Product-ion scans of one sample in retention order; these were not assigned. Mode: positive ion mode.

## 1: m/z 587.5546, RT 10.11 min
158.964:207 191.037:135 193.087:135 226.954:176 298.923:166 336.944:142 356.895:161 362.933:132 585.535:147 587.560:999

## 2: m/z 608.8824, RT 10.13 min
158.966:141 200.954:999 226.954:355 265.986:127 270.974:166 336.935:187 361.036:135 393.293:118 473.346:118 576.899:112

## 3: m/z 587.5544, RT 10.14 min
135.011:109 158.970:127 173.002:93 226.956:156 337.097:94 337.923:91 357.144:99 555.383:98 585.362:93 587.554:999

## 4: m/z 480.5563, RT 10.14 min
128.147:99 164.939:112 256.297:107 326.253:120 339.938:122 346.242:105 362.967:122 411.343:136 478.283:118 480.556:999

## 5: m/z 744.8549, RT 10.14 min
115.118:285 123.044:280 184.076:629 200.957:999 226.955:959 265.962:564 336.931:425 352.906:280 385.248:290 404.920:509

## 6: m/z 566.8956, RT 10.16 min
158.965:565 226.953:999 282.281:104 284.299:70 294.944:80 329.182:76 349.092:80 382.881:67 385.193:71 390.862:63

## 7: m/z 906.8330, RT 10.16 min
226.955:707 362.931:625 430.920:999 498.907:616 566.896:584 634.889:292 668.880:306 741.811:310 751.677:329 798.192:287

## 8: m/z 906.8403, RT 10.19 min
142.132:307 226.955:944 362.932:736 364.933:346 430.923:999 498.907:631 566.903:478 762.299:384 768.295:307 809.805:324

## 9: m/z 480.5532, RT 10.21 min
162.941:86 179.070:66 206.060:54 228.273:56 242.282:59 252.878:65 265.965:56 280.865:72 412.846:59 480.553:999

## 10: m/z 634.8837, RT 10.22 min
135.006:46 158.966:220 226.954:999 227.959:129 294.945:75 362.920:59 382.312:45 432.335:65 488.881:46 598.411:51

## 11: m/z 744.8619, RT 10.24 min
184.074:451 226.954:845 265.965:389 329.243:328 336.930:927 362.926:451 377.208:333 404.924:999 472.900:553 587.372:359

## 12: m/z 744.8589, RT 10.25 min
184.075:757 200.957:999 226.958:290 265.964:328 268.940:266 268.964:273 336.932:487 362.934:280 404.918:377 474.949:256
